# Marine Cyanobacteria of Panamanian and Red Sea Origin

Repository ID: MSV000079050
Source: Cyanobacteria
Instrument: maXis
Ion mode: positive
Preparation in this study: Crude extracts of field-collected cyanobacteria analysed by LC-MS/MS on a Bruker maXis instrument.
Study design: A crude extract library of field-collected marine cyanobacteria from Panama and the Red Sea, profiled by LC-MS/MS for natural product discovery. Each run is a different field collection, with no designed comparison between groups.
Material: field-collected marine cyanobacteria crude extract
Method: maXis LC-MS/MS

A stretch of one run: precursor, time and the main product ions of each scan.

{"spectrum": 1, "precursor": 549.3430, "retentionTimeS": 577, "peaks": [[192.070, 6], [225.075, 6], [377.195, 18], [378.192, 6], [437.217, 8], [478.265, 7], [489.318, 9], [546.377, 18], [547.381, 7], [549.341, 100]]}

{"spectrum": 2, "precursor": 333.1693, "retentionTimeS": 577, "peaks": [[149.059, 10], [207.172, 5], [235.242, 6], [315.278, 7], [317.285, 8], [331.155, 4], [331.257, 9], [331.298, 4], [333.167, 100]]}

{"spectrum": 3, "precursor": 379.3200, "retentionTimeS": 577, "peaks": [[160.122, 6], [318.245, 6], [377.196, 5], [377.303, 6], [379.317, 100]]}

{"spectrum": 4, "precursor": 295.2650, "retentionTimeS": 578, "peaks": [[138.065, 8], [155.106, 39], [223.206, 9], [239.239, 27], [257.248, 90], [275.255, 10], [277.253, 7], [293.168, 8], [293.251, 17], [295.264, 100]]}

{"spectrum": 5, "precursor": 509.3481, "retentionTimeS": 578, "peaks": [[144.077, 7], [166.096, 8], [239.238, 8], [257.246, 11], [273.217, 5], [287.232, 10], [325.271, 5], [506.313, 6], [507.328, 13], [509.344, 100]]}

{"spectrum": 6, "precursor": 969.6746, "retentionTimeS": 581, "peaks": [[235.254, 6], [501.303, 4], [546.387, 4], [557.312, 6], [615.427, 7], [657.363, 4], [881.458, 5], [882.504, 5], [965.716, 8], [969.664, 100]]}

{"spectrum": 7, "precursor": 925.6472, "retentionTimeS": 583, "peaks": [[187.824, 6], [587.464, 7], [779.062, 6], [789.980, 9], [921.691, 6], [922.009, 100], [923.013, 23], [923.567, 7], [924.012, 6], [925.643, 86]]}

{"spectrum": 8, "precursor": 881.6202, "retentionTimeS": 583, "peaks": [[341.303, 11], [536.259, 7], [608.261, 7], [609.274, 15], [625.515, 10], [626.520, 8], [627.538, 8], [877.656, 8], [878.651, 8], [881.616, 100]]}

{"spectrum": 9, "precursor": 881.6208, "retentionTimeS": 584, "peaks": [[200.120, 6], [549.252, 10], [591.259, 12], [608.267, 7], [609.269, 20], [625.514, 19], [626.523, 10], [877.649, 7], [878.649, 6], [881.617, 100]]}

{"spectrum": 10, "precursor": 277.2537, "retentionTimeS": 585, "peaks": [[97.062, 12], [108.082, 8], [121.102, 11], [122.094, 8], [133.100, 12], [137.100, 22], [149.022, 15], [221.115, 9], [275.238, 18], [277.251, 100]]}

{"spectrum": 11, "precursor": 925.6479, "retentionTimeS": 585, "peaks": [[184.074, 9], [491.375, 8], [789.972, 11], [790.990, 9], [921.589, 9], [922.008, 100], [923.009, 46], [923.494, 9], [923.998, 17], [925.646, 22]]}

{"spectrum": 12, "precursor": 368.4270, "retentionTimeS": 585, "peaks": [[125.064, 8], [163.151, 8], [184.071, 12], [275.272, 9], [329.247, 8], [333.276, 16], [355.076, 9], [366.145, 9], [366.369, 12], [368.425, 100]]}

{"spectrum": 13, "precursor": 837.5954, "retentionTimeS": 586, "peaks": [[125.001, 4], [184.073, 100], [185.075, 8], [523.380, 3], [651.530, 10], [833.632, 4], [834.595, 9], [835.602, 8], [835.687, 25], [837.588, 53]]}

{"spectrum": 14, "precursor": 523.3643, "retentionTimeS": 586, "peaks": [[150.089, 6], [190.117, 5], [211.091, 6], [233.114, 6], [283.260, 8], [287.231, 12], [454.358, 6], [521.340, 19], [521.427, 8], [523.360, 100]]}

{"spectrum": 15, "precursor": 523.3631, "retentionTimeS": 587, "peaks": [[153.131, 6], [165.113, 5], [199.166, 7], [211.094, 7], [259.200, 8], [266.250, 6], [282.139, 6], [339.194, 6], [521.344, 19], [523.358, 100]]}

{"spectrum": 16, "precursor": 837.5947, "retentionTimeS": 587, "peaks": [[184.073, 100], [185.075, 11], [523.362, 8], [524.371, 4], [651.538, 4], [652.531, 4], [834.598, 12], [835.602, 8], [835.685, 38], [837.592, 50]]}

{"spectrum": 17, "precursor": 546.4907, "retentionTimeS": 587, "peaks": [[98.982, 5], [137.130, 9], [175.149, 8], [296.158, 5], [304.262, 5], [453.396, 5], [454.307, 5], [528.470, 7], [530.486, 5], [546.487, 100]]}

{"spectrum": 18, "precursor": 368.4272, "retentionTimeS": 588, "peaks": [[119.088, 7], [142.158, 6], [160.132, 7], [184.075, 12], [191.175, 6], [325.340, 7], [352.279, 4], [366.139, 6], [366.302, 6], [368.425, 100]]}

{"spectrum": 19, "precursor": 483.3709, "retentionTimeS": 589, "peaks": [[97.104, 7], [125.095, 8], [171.100, 12], [227.127, 5], [245.185, 4], [447.293, 6], [481.267, 8], [483.367, 100]]}

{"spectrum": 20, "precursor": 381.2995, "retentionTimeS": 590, "peaks": [[131.105, 6], [159.117, 6], [233.182, 7], [272.784, 9], [359.341, 6], [362.346, 9], [363.329, 10], [364.320, 8], [374.922, 6], [381.298, 100]]}

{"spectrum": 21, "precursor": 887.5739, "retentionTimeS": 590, "peaks": [[342.309, 15], [523.363, 18], [549.248, 30], [591.262, 30], [592.262, 16], [608.264, 22], [609.269, 73], [610.275, 32], [625.520, 28], [887.565, 100]]}

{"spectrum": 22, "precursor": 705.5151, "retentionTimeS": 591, "peaks": [[149.135, 5], [184.072, 36], [339.289, 10], [340.293, 5], [341.288, 5], [364.262, 9], [561.516, 6], [634.491, 5], [703.555, 8], [705.514, 100]]}

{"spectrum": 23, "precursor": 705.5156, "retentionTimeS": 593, "peaks": [[184.074, 43], [185.073, 7], [339.290, 19], [340.292, 10], [364.258, 6], [385.238, 6], [561.520, 9], [703.479, 7], [703.562, 6], [705.513, 100]]}

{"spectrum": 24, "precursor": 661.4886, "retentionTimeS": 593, "peaks": [[297.244, 5], [301.142, 7], [337.109, 7], [350.273, 6], [381.293, 10], [385.233, 7], [523.478, 6], [658.399, 6], [659.434, 5], [661.488, 100]]}

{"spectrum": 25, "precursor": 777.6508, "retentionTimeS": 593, "peaks": [[184.074, 100], [185.075, 3], [777.645, 8]]}

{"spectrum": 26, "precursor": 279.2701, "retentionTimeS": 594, "peaks": [[123.079, 5], [139.111, 4], [149.022, 14], [149.095, 8], [179.145, 6], [185.168, 6], [265.265, 5], [277.215, 5], [277.254, 26], [279.267, 100]]}

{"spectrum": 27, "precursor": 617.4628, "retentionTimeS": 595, "peaks": [[246.135, 5], [253.105, 7], [325.153, 6], [333.168, 6], [337.107, 10], [558.378, 6], [587.333, 7], [614.345, 8], [615.387, 6], [617.458, 100]]}

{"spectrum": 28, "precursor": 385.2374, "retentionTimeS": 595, "peaks": [[130.998, 8], [184.072, 6], [197.130, 8], [251.040, 8], [268.263, 8], [287.119, 6], [338.345, 5], [383.305, 9], [385.235, 100]]}

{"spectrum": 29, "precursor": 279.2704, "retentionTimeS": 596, "peaks": [[109.104, 5], [136.087, 11], [149.024, 18], [182.972, 9], [195.175, 8], [221.790, 9], [222.184, 5], [277.143, 10], [277.251, 34], [279.269, 100]]}

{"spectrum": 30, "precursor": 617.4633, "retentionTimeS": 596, "peaks": [[165.133, 3], [185.128, 3], [220.066, 4], [257.118, 3], [335.254, 5], [337.104, 5], [342.304, 3], [615.418, 5], [615.468, 5], [617.460, 100]]}

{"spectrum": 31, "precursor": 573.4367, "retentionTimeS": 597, "peaks": [[155.112, 4], [205.087, 4], [219.212, 4], [223.096, 6], [251.086, 5], [279.284, 4], [474.939, 4], [571.377, 5], [571.475, 4], [573.432, 100]]}

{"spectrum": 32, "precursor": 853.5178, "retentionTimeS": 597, "peaks": [[184.074, 17], [185.076, 7], [502.183, 9], [503.183, 15], [557.198, 13], [575.212, 100], [576.218, 52], [577.219, 18], [578.212, 8], [853.506, 52]]}

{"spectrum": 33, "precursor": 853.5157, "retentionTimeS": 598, "peaks": [[184.071, 8], [513.214, 5], [557.201, 8], [558.199, 6], [575.212, 100], [575.281, 5], [576.219, 39], [577.215, 32], [851.567, 6], [853.510, 43]]}

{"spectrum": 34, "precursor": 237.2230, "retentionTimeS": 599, "peaks": [[111.080, 5], [126.094, 5], [136.089, 6], [165.164, 6], [183.133, 6], [221.221, 5], [235.171, 16], [235.204, 15], [237.222, 100]]}

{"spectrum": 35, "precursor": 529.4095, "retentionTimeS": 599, "peaks": [[167.072, 7], [179.068, 13], [185.080, 11], [225.077, 9], [228.191, 6], [281.136, 8], [282.148, 8], [527.303, 7], [527.391, 8], [529.408, 100]]}

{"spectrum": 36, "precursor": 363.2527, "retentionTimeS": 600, "peaks": [[149.022, 56], [150.032, 10], [244.096, 8], [245.121, 7], [251.123, 10], [264.264, 6], [344.390, 9], [361.267, 6], [361.308, 14], [363.251, 100]]}

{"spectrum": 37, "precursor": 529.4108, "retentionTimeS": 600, "peaks": [[133.065, 4], [161.058, 5], [185.082, 12], [186.083, 5], [197.079, 4], [225.077, 14], [263.125, 4], [335.215, 5], [527.364, 5], [529.407, 100]]}

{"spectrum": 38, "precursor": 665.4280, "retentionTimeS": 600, "peaks": [[115.084, 7], [195.181, 8], [211.094, 8], [266.247, 10], [409.177, 13], [491.336, 8], [493.332, 8], [663.402, 21], [663.495, 10], [665.425, 100]]}

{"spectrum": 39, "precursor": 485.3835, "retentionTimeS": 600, "peaks": [[127.155, 6], [171.103, 6], [225.260, 6], [226.262, 4], [289.171, 4], [301.128, 7], [483.311, 9], [485.380, 100]]}

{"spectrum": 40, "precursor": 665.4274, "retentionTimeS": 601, "peaks": [[151.112, 5], [197.074, 7], [385.233, 7], [409.187, 18], [477.318, 7], [491.333, 9], [504.314, 6], [663.401, 16], [663.453, 14], [665.422, 100]]}

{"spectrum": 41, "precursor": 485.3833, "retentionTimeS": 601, "peaks": [[141.157, 3], [297.124, 5], [416.239, 5], [483.300, 6], [483.375, 5], [485.381, 100]]}

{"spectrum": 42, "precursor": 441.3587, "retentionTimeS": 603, "peaks": [[156.141, 5], [171.149, 7], [184.074, 7], [190.137, 7], [241.193, 8], [381.293, 5], [422.323, 7], [425.284, 5], [439.304, 11], [441.353, 100]]}

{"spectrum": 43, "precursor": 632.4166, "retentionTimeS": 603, "peaks": [[205.089, 13], [206.084, 12], [251.092, 23], [334.204, 12], [460.273, 24], [533.234, 12], [572.385, 23], [601.348, 16], [630.397, 20], [632.410, 100]]}

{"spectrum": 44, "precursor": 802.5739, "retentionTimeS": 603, "peaks": [[124.999, 5], [146.981, 7], [184.074, 100], [314.171, 5], [591.315, 5], [613.546, 5], [680.404, 5], [799.529, 4], [800.669, 4], [802.566, 13]]}

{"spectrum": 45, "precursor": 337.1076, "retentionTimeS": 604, "peaks": [[97.103, 14], [109.102, 5], [164.993, 6], [205.049, 7], [240.235, 9], [293.176, 13], [301.287, 14], [319.295, 20], [335.175, 11], [337.104, 100]]}

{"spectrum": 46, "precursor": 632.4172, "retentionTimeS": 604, "peaks": [[205.089, 10], [216.148, 12], [233.093, 12], [244.131, 13], [251.093, 16], [334.202, 19], [577.353, 9], [603.363, 9], [629.417, 13], [632.410, 100]]}

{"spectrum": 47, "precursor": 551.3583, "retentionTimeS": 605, "peaks": [[167.069, 30], [185.080, 21], [207.066, 12], [225.073, 17], [377.194, 12], [379.203, 19], [437.218, 11], [439.233, 11], [549.339, 100], [551.355, 89]]}

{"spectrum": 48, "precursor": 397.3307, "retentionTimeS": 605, "peaks": [[105.068, 4], [125.004, 6], [299.235, 4], [392.348, 7], [395.261, 4], [395.342, 9], [397.328, 100]]}

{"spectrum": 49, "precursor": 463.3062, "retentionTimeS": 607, "peaks": [[155.103, 3], [223.068, 3], [351.184, 2], [352.178, 3], [391.262, 2], [396.797, 2], [460.328, 3], [461.251, 2], [461.311, 2], [463.303, 100]]}

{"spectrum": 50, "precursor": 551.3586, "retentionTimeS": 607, "peaks": [[165.055, 14], [165.094, 13], [207.065, 17], [207.212, 19], [279.231, 11], [297.237, 11], [548.501, 12], [549.337, 100], [549.478, 24], [551.355, 57]]}

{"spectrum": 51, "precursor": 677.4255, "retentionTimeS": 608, "peaks": [[148.004, 19], [227.128, 16], [423.193, 22], [424.194, 16], [491.326, 18], [505.349, 36], [535.501, 41], [536.522, 27], [618.397, 16], [677.424, 100]]}

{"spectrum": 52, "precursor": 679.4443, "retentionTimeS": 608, "peaks": [[197.082, 9], [211.093, 6], [235.127, 7], [423.201, 10], [491.328, 12], [505.347, 10], [506.353, 8], [677.423, 14], [677.492, 8], [679.438, 100]]}

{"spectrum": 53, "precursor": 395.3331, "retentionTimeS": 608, "peaks": [[157.100, 22], [169.102, 20], [184.074, 20], [229.161, 16], [251.180, 18], [270.192, 18], [271.207, 18], [311.239, 22], [377.319, 26], [395.329, 100]]}

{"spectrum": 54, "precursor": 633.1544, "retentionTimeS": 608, "peaks": [[126.020, 6], [266.997, 5], [300.066, 5], [302.057, 5], [356.070, 6], [357.067, 8], [371.097, 7], [372.101, 10], [630.398, 8], [633.151, 100]]}

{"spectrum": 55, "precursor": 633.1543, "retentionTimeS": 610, "peaks": [[223.060, 5], [287.007, 5], [293.172, 4], [299.064, 3], [301.061, 4], [356.068, 4], [371.103, 5], [373.099, 8], [631.410, 3], [633.150, 100]]}

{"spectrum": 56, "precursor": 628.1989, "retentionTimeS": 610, "peaks": [[223.063, 39], [225.043, 24], [267.000, 21], [281.050, 18], [285.009, 27], [299.063, 21], [355.070, 32], [371.102, 100], [372.103, 30], [445.119, 22]]}

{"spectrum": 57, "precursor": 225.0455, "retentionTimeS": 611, "peaks": [[191.000, 44], [192.003, 14], [192.998, 11], [207.032, 55], [208.030, 14], [209.012, 38], [210.011, 11], [223.064, 20], [223.205, 18], [225.043, 100]]}

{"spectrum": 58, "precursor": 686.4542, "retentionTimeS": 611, "peaks": [[166.090, 13], [169.134, 7], [547.510, 10], [549.484, 14], [633.154, 7], [682.460, 7], [683.968, 15], [684.426, 7], [684.467, 15], [686.449, 100]]}

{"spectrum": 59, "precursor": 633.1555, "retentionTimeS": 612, "peaks": [[223.065, 3], [287.006, 2], [299.064, 3], [355.070, 2], [356.070, 2], [357.066, 3], [371.100, 3], [373.098, 6], [447.120, 2], [633.150, 100]]}

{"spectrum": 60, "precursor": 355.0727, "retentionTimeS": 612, "peaks": [[99.060, 9], [147.086, 8], [155.056, 7], [295.282, 14], [313.292, 28], [314.294, 8], [322.315, 7], [331.303, 100], [332.306, 14], [355.076, 9]]}
